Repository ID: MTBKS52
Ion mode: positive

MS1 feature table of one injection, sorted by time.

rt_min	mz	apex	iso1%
3.53	186.957	3.2e1	-
3.53	110.019	1.3e1	-
3.53	417.250	1.3e1	-
3.56	127.077	1.7e1	-
3.57	145.927	1.3e1	-
3.57	377.187	8.8e0	-
3.58	114.968	1.3e1	-
3.59	338.544	2.3e1	-
3.59	111.521	5.1e0	-
3.61	597.147	3.4e1	-
3.61	680.062	3.2e1	-
3.61	681.069	3.2e1	-
3.63	102.015	1.0e1	-
3.63	437.171	7.1e0	-
3.64	130.155	2.0e1	-
3.64	111.985	1.5e1	-
3.65	159.966	1.2e1	-
3.65	157.996	1.2e1	-
3.66	186.953	2.8e1	-
3.66	171.991	9.1e0	-
3.66	117.937	8.8e0	-
3.66	110.015	7.2e0	-
3.66	407.082	4.1e0	-
3.67	115.963	1.6e1	-
3.67	488.259	4.1e0	-
3.69	147.046	2.1e1	-
3.69	358.207	1.0e1	-
3.69	457.110	6.8e0	-
3.69	154.979	5.1e0	-
3.69	102.090	4.1e0	-
3.70	359.227	1.1e1	-
3.70	156.971	1.0e1	-
3.70	149.954	8.1e0	-
3.71	141.961	3.9e1	-
3.71	111.020	3.0e1	-
3.71	655.174	1.6e1	-
3.72	114.969	1.1e1	-
3.72	117.958	9.1e0	-
3.73	158.006	1.9e1	-
3.73	142.956	3.3e0	-
3.74	110.018	1.0e1	-
3.75	145.925	1.1e1	-
3.75	757.223	6.1e0	-
3.76	112.017	1.4e1	-
3.76	457.105	7.7e0	-
3.76	102.016	7.1e0	-
3.77	245.189	3.2e1	-
3.77	744.196	1.5e1	-
3.77	117.932	5.1e0	-
3.79	186.953	3.3e1	-
3.79	169.977	9.5e0	-
3.80	332.213	1.2e1	-
3.80	651.115	1.0e1	-
3.81	1163.309	3.2e1	-
3.81	318.030	2.4e1	-
3.81	461.105	2.0e1	-
3.81	339.043	1.5e1	-
3.81	724.062	1.5e1	-
3.81	112.962	1.0e1	-
3.81	597.152	4.1e1	-
3.81	609.597	1.8e1	-
3.83	393.205	3.6e1	-
3.85	632.044	7.1e0	-
3.86	614.141	3.9e1	-
3.86	338.547	3.8e1	-
3.86	583.364	3.0e1	-
3.86	318.039	1.7e1	-
3.86	461.111	1.2e1	-
3.87	207.140	2.4e1	-
3.87	158.003	1.8e1	-
3.87	112.012	9.1e0	-
3.87	986.300	6.1e0	-
3.88	618.070	3.9e1	-
3.88	1199.206	3.8e1	-
3.88	600.101	2.2e1	-
3.88	773.222	1.2e1	-
3.89	186.957	1.8e1	-
3.89	346.198	9.6e0	-
3.90	115.967	7.8e0	-
3.90	149.021	7.1e0	-
3.91	1229.221	3.2e1	-
3.91	169.980	8.5e0	-
3.92	545.036	3.2e1	-
3.92	451.118	1.3e1	-
3.92	139.994	7.1e0	-
3.93	663.068	2.4e1	-
3.93	754.054	1.9e1	-
3.93	681.172	8.8e0	-
3.95	787.192	2.9e1	-
3.95	448.101	1.0e1	-
3.97	758.216	3.2e1	-
3.97	640.282	2.9e1	-
3.97	116.974	5.1e0	-
3.99	291.174	3.8e1	-
3.99	141.960	3.3e1	-
3.99	182.960	9.1e0	-
4.02	610.255	2.9e1	-
4.02	561.029	1.8e1	-
4.02	352.166	8.1e0	-
4.03	186.958	3.4e1	-
